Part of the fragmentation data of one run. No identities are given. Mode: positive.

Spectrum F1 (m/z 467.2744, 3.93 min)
[
97.063  18
165.089  20
169.121  23
177.127  19
227.130  19
262.153  20
267.162  17
293.203  19
344.299  21
349.159  18
434.194  18
449.230  17
465.259  32
467.278  100
]

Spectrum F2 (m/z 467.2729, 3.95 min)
[
95.082  26
125.098  30
143.103  24
154.091  32
157.122  56
205.125  27
342.111  24
395.967  30
397.251  26
407.017  25
421.224  29
449.251  26
465.251  48
467.275  100
]

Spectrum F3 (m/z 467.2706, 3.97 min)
[
125.095  21
155.129  22
182.093  24
211.127  23
246.136  23
290.171  32
355.195  21
375.210  21
407.237  21
449.251  24
450.257  23
465.257  23
465.422  31
467.273  100
]

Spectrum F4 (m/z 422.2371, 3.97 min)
[
118.081  44
149.023  55
189.132  51
197.110  46
209.075  46
214.118  46
227.130  80
235.132  51
245.133  91
341.262  54
366.211  52
369.194  49
385.220  100
387.200  63
]

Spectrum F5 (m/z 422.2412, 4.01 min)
[
161.023  48
166.128  55
223.005  42
224.915  40
227.129  100
231.129  38
261.133  44
277.141  40
291.066  48
327.173  50
341.078  43
385.225  70
387.194  89
388.195  35
]

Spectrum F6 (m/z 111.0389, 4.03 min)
[
91.022  92
92.983  82
96.011  82
97.029  78
97.038  25
97.045  76
99.012  100
100.033  97
100.932  39
101.138  42
]

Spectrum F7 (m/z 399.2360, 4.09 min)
[
85.065  23
115.091  26
125.106  27
129.055  27
154.096  21
163.106  20
175.099  20
195.125  23
345.199  23
345.243  21
365.242  25
383.250  20
397.216  24
399.235  100
]

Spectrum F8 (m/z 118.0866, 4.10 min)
[
77.173  32
118.086  100
]

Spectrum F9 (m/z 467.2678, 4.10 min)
[
121.041  73
139.141  91
140.076  84
193.117  69
201.161  69
216.136  78
229.132  72
245.138  84
291.167  74
353.230  81
361.876  73
413.212  74
450.288  80
465.253  100
]

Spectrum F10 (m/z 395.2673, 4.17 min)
[
118.085  100
135.042  18
167.106  18
173.134  20
205.159  27
211.130  21
212.134  22
218.951  20
251.131  28
261.146  18
264.126  26
278.188  30
361.234  19
393.225  19
]

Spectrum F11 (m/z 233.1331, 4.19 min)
[
91.053  25
105.072  25
106.891  18
158.127  22
179.083  29
192.088  20
213.842  10
217.109  24
229.094  21
233.129  100
]

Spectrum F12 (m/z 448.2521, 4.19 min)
[
93.073  46
139.117  52
169.106  42
187.101  40
189.127  39
220.141  38
245.145  55
251.120  39
393.227  39
411.218  43
411.263  45
413.219  63
432.229  48
433.207  100
]

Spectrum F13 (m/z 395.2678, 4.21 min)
[
114.089  21
118.086  100
161.099  22
215.144  16
231.172  13
235.133  19
241.053  18
270.196  14
293.207  18
337.235  18
343.175  11
363.034  18
363.213  16
379.206  17
]

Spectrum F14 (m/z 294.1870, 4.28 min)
[
91.058  100
97.065  42
123.043  42
140.090  54
151.115  44
158.961  48
189.115  52
190.113  46
204.093  56
218.106  44
231.907  48
233.132  73
234.144  49
294.189  85
]

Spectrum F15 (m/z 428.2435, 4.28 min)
[
98.033  75
125.109  65
167.070  75
183.133  87
223.175  68
225.112  80
259.111  77
303.092  68
367.217  70
377.227  62
381.653  75
385.170  100
411.235  65
426.247  75
]

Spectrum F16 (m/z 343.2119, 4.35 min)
[
105.031  43
123.118  43
163.078  100
163.113  57
173.116  41
181.156  33
195.103  39
196.104  47
227.166  41
233.198  36
305.169  51
310.218  45
325.195  40
327.212  43
]

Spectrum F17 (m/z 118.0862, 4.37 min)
[
105.517  19
118.086  100
]

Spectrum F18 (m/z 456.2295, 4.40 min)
[
96.938  19
172.040  18
176.108  21
189.113  19
211.038  18
211.091  38
212.096  18
247.146  18
267.121  34
268.125  30
281.250  22
371.005  18
402.840  20
456.228  100
]

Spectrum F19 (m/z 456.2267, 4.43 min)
[
130.078  31
186.088  24
187.144  52
200.978  26
227.058  29
239.129  100
240.128  32
245.132  24
261.111  29
281.174  27
398.114  24
412.001  27
453.276  25
456.220  43
]

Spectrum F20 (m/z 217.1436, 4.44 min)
[
93.067  17
98.102  23
107.083  15
125.098  38
135.081  20
153.093  15
154.109  14
173.079  23
183.074  23
189.114  17
199.135  23
205.014  18
207.051  11
217.146  100
]

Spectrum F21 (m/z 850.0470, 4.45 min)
[
86.097  65
203.105  57
210.083  56
218.164  47
358.131  47
431.940  52
455.221  62
455.285  48
480.319  47
789.339  72
807.999  49
808.149  47
809.014  70
850.038  100
]

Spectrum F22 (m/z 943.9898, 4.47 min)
[
97.067  41
211.098  38
247.128  31
259.069  32
297.110  31
359.106  31
369.059  33
445.119  31
508.253  31
593.228  32
660.634  36
755.233  44
848.290  31
943.980  100
]

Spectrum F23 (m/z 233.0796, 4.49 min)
[
101.060  51
112.087  13
115.079  66
157.097  53
209.939  52
217.113  47
233.076  100
]

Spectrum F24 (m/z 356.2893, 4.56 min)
[
93.069  36
147.112  30
212.235  66
213.015  32
248.234  31
249.238  30
250.851  32
254.247  45
278.254  100
278.291  29
296.262  88
339.139  28
339.263  51
356.288  76
]

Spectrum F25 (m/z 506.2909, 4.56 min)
[
163.113  42
189.118  47
193.109  48
227.131  100
275.968  42
282.903  41
283.150  40
292.917  45
381.241  48
413.208  38
421.220  39
453.246  71
461.298  42
472.258  44
]

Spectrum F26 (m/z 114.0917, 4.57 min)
[
82.534  26
94.044  21
102.508  24
114.094  100
]

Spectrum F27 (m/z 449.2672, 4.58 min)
[
119.088  66
139.050  52
165.082  43
197.124  51
227.130  61
301.126  49
307.179  49
319.175  45
331.191  44
365.254  50
395.272  48
411.239  46
413.233  49
449.265  100
]

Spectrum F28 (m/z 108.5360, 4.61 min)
[
89.504  29
97.024  30
97.516  45
98.510  100
98.706  11
]

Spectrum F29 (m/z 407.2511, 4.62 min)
[
121.040  14
139.049  8
139.057  10
140.050  9
140.073  9
149.135  8
165.153  10
205.193  8
217.146  9
235.163  8
289.156  9
325.661  13
389.237  10
407.252  100
]

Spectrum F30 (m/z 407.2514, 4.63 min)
[
97.105  26
109.100  32
139.049  64
140.058  29
141.127  21
173.956  21
190.117  24
207.137  20
215.181  19
227.016  28
251.200  21
325.166  21
362.247  21
407.252  100
]

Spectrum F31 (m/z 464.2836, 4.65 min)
[
91.053  47
185.114  48
245.140  87
259.181  53
275.120  50
291.683  43
347.219  45
387.852  42
404.150  42
429.247  100
429.988  46
430.251  61
446.891  41
458.795  41
]

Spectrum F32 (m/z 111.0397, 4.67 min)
[
87.003  85
88.023  100
98.953  15
98.982  28
99.012  45
102.120  11
106.920  17
]

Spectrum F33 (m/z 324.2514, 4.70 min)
[
91.123  59
109.029  98
147.115  66
175.136  100
233.119  50
249.141  79
260.915  75
261.918  86
267.268  71
284.266  41
285.272  62
288.018  73
288.163  70
307.200  77
]

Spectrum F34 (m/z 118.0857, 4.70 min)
[
97.963  15
97.980  14
98.004  7
101.000  11
108.012  26
118.088  100
]

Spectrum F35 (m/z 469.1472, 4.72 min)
[
99.081  11
121.106  10
123.120  14
203.142  12
215.144  9
312.147  11
323.247  12
347.071  11
357.101  10
382.103  10
423.716  10
431.238  10
466.250  10
469.149  100
]

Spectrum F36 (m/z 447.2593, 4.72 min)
[
149.057  100
151.071  54
159.114  58
164.105  60
203.125  46
241.139  47
241.232  52
245.141  47
249.147  53
387.207  64
395.236  51
428.229  45
429.248  48
430.254  49
]

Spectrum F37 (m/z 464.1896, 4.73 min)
[
115.077  53
149.023  100
149.061  42
188.092  42
193.081  63
227.124  53
335.889  48
354.293  54
366.219  47
391.282  57
447.237  48
448.249  46
448.287  42
461.349  78
]

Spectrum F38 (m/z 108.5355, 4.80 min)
[
89.961  31
98.512  100
98.570  15
99.081  13
]

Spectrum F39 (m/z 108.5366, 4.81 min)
[
87.007  100
94.950  88
97.024  100
]

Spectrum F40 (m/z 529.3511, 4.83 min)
[
121.099  48
133.084  45
137.036  42
199.164  44
233.146  45
313.191  43
402.274  46
405.006  50
421.211  47
430.280  40
442.477  41
507.581  46
527.320  51
529.355  100
]

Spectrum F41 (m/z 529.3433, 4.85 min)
[
97.083  54
169.070  60
171.102  100
325.069  59
430.874  77
431.295  59
442.983  57
468.146  54
477.330  57
493.279  52
511.273  74
515.268  58
519.011  60
526.374  65
]

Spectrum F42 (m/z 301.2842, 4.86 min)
[
146.999  14
179.184  17
189.157  25
201.149  14
240.230  100
241.235  17
254.250  20
258.870  18
259.043  15
265.164  15
283.169  15
284.225  20
285.278  17
301.281  61
]

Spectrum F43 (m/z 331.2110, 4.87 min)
[
75.068  47
97.099  37
149.061  100
151.120  52
189.112  79
189.132  50
210.120  44
219.175  40
273.128  39
277.191  40
278.264  57
279.190  42
313.131  46
315.114  45
]

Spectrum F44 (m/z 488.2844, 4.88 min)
[
93.067  29
135.116  23
161.131  24
227.127  100
241.139  24
245.139  27
264.159  24
283.164  23
286.182  36
391.234  30
396.319  30
441.244  25
453.243  38
454.257  27
]

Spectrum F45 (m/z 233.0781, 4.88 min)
[
198.996  6
201.135  30
213.918  8
233.079  100
]

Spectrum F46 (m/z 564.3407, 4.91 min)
[
121.068  70
123.047  71
166.095  65
177.109  53
179.112  56
195.120  60
213.116  57
221.133  58
227.124  100
254.139  57
339.304  57
355.223  68
514.312  57
529.300  96
]

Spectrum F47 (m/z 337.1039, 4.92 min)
[
95.084  47
96.917  31
109.098  53
134.998  56
147.114  53
151.095  35
252.159  29
278.145  60
281.067  51
297.919  46
319.225  33
323.247  59
335.190  60
337.108  100
]

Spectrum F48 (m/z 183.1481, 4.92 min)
[
97.065  61
113.970  44
141.967  39
143.999  39
156.139  73
159.971  100
165.951  27
167.072  46
177.970  31
183.145  57
]

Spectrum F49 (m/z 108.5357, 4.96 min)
[
87.001  50
97.516  66
98.513  100
]

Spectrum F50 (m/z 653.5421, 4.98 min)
[
151.974  15
280.259  14
337.101  13
337.125  22
337.238  14
338.170  14
338.266  100
339.270  27
353.234  12
552.917  13
564.140  13
570.148  17
619.332  12
651.458  14
]

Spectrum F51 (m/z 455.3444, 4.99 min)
[
140.067  100
261.098  23
287.212  13
305.176  15
326.213  12
339.154  13
343.237  14
344.217  11
350.263  17
396.319  21
408.180  22
418.035  9
437.298  12
453.246  15
]

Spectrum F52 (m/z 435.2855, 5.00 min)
[
95.062  24
111.081  27
122.041  34
139.049  53
217.087  28
260.084  31
279.270  31
295.246  26
334.211  24
344.811  24
401.258  33
433.139  28
433.253  31
435.282  100
]

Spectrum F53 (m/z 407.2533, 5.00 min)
[
121.037  28
121.103  28
122.046  32
133.099  33
139.049  33
141.133  34
156.064  34
199.057  27
297.117  24
351.123  24
362.217  29
381.101  44
389.243  86
407.253  100
]

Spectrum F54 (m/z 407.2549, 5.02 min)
[
121.041  19
127.080  28
129.050  20
158.971  29
257.175  19
293.210  17
307.953  21
325.048  19
353.268  22
379.195  24
389.248  53
390.246  40
391.251  26
407.250  100
]

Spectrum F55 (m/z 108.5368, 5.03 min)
[
87.003  83
94.075  72
97.026  100
98.016  98
98.864  34
]

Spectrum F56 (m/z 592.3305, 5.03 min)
[
151.113  46
212.255  46
227.131  79
228.131  100
254.247  48
290.226  56
387.090  48
387.197  76
399.237  59
477.209  56
539.315  54
557.296  66
575.301  68
577.295  45
]

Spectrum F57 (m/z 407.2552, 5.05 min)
[
115.072  32
121.033  41
145.103  36
210.957  38
217.140  27
265.080  34
280.887  31
284.930  36
303.110  28
310.947  37
353.126  35
390.229  44
391.290  39
407.252  100
]

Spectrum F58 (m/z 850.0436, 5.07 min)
[
158.974  46
181.094  42
445.245  50
463.285  55
469.252  44
544.210  52
588.097  40
629.359  46
695.301  37
699.790  44
772.263  52
795.534  42
807.995  100
850.046  60
]

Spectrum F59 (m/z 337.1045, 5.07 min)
[
101.060  100
159.081  91
222.074  76
229.205  71
240.029  89
257.146  80
296.857  69
]

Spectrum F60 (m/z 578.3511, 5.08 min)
[
125.098  60
175.072  52
175.096  52
228.129  58
233.146  57
291.158  59
296.039  57
305.200  76
373.220  100
379.206  56
418.055  56
454.191  56
543.315  96
575.353  54
]

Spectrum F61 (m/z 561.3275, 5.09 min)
[
129.091  64
167.116  35
175.093  32
189.114  57
213.108  50
227.130  78
236.159  35
245.141  33
355.219  41
373.218  100
374.222  37
401.219  32
404.494  32
543.314  63
]

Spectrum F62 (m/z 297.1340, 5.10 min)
[
105.074  35
127.113  49
133.064  100
175.088  37
176.076  38
192.802  4
222.119  38
232.925  24
261.220  35
277.218  26
279.237  50
280.248  37
280.970  35
]

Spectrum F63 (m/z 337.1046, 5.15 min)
[
111.077  34
123.116  36
134.025  53
151.071  30
173.009  29
190.036  30
191.040  39
220.132  63
252.937  34
262.955  29
273.780  55
291.165  44
294.966  47
337.109  100
]

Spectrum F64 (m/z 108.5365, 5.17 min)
[
87.002  41
89.515  26
97.512  24
98.510  100
99.509  27
]

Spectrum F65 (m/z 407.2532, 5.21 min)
[
121.039  27
122.039  21
123.076  21
130.051  44
155.140  21
165.130  21
252.260  25
261.114  21
277.900  20
299.156  23
374.240  21
389.246  26
390.235  21
407.255  100
]

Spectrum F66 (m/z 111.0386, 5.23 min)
[
79.018  46
87.003  88
88.025  52
94.046  36
97.026  15
98.018  61
99.015  100
]

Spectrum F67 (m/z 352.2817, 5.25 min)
[
98.984  48
110.977  43
202.107  41
229.214  42
235.038  56
251.012  50
270.870  43
307.186  50
313.293  43
314.857  49
322.162  56
330.045  46
335.188  42
352.280  100
]

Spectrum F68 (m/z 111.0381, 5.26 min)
[
87.003  69
88.021  44
96.009  91
99.013  100
100.051  44
]

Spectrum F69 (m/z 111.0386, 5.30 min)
[
88.021  37
98.512  100
99.012  42
]

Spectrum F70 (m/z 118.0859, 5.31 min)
[
83.750  24
118.087  100
]

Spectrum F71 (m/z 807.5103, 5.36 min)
[
126.050  2
127.055  2
268.260  4
269.265  5
290.243  6
335.303  15
336.306  2
393.065  2
393.309  100
393.413  3
394.312  24
395.316  3
785.596  3
]

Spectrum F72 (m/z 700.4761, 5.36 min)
[
230.148  25
268.264  100
268.330  20
269.263  41
286.275  62
290.250  38
293.139  24
322.901  20
335.346  26
371.400  19
393.302  40
406.123  19
433.292  21
499.405  22
]

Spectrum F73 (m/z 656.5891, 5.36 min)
[
111.048  14
155.122  13
156.042  14
163.116  18
203.123  15
268.263  100
269.267  25
335.311  13
371.328  63
372.335  25
415.236  15
437.196  16
588.763  12
607.309  13
]

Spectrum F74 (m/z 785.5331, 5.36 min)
[
268.263  100
268.302  5
269.266  27
269.311  3
270.268  4
290.253  3
335.306  3
371.025  4
371.327  67
372.330  19
372.727  3
373.326  5
393.313  9
559.358  4
]

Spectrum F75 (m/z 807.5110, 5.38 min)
[
179.109  11
229.085  15
324.235  13
335.296  21
336.326  13
393.307  100
394.309  28
437.192  25
581.214  12
601.990  17
651.347  12
672.763  13
674.321  12
675.049  12
]

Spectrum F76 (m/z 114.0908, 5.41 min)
[
113.034  18
113.064  11
114.066  4
114.091  100
114.108  13
]

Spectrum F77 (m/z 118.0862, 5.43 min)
[
89.290  17
118.087  100
]

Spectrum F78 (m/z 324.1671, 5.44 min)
[
133.063  45
147.080  25
151.077  34
176.084  100
177.085  35
178.091  15
185.095  25
189.087  23
224.084  23
239.112  15
254.094  17
267.115  18
308.150  25
324.169  64
]

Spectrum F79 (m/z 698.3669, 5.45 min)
[
156.952  23
176.084  32
179.091  25
229.121  28
256.258  28
281.114  20
323.129  24
323.162  100
324.163  26
454.199  23
487.306  22
499.134  26
645.424  21
696.428  34
]

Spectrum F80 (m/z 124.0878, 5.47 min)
[
82.025  51
100.029  100
102.036  37
124.085  79
]

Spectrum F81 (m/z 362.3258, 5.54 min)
[
94.073  72
133.081  53
147.093  43
158.961  50
163.083  61
177.162  45
182.099  58
286.116  53
302.684  51
344.324  72
345.237  44
345.308  65
355.128  50
362.330  100
]

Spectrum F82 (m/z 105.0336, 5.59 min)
[
94.855  5
105.034  100
]

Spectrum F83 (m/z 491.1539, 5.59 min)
[
105.034  28
149.061  31
160.988  11
179.025  12
209.156  12
318.785  17
334.096  100
334.297  17
335.094  29
336.093  15
337.097  12
371.072  14
390.135  15
475.102  25
]

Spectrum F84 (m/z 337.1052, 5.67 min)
[
107.070  18
137.092  15
149.057  11
184.176  14
226.217  13
263.981  11
270.932  13
297.244  14
301.047  11
307.204  12
319.189  11
320.192  13
321.156  10
337.108  100
]

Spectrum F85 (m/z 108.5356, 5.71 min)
[
86.501  17
90.948  35
97.514  100
98.513  47
100.111  20
102.275  50
]

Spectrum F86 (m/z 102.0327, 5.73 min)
[
79.016  65
88.025  68
97.028  100
]

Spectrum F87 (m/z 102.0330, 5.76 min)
[
79.016  68
88.022  79
100.026  100
]

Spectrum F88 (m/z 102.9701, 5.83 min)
[
84.045  84
84.959  76
88.020  80
91.026  100
97.028  89
]

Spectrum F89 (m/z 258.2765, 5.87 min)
[
80.947  35
107.099  54
164.077  30
206.191  50
215.068  35
237.033  44
239.235  23
243.190  19
258.278  100
]

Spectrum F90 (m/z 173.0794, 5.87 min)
[
82.941  38
84.016  37
149.969  46
173.077  100
]

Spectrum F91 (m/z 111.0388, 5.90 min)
[
88.021  69
97.030  95
99.014  71
99.046  23
99.137  19
102.038  100
109.019  82
]

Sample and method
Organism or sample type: Homo sapiens
Instrument: maXis
Sample: method: C18 positive ESI, maXis Q-TOF; time: week 5.5; treatment: common beauty products applied; material: skin swab, Foot; clinical group: healthy
Title: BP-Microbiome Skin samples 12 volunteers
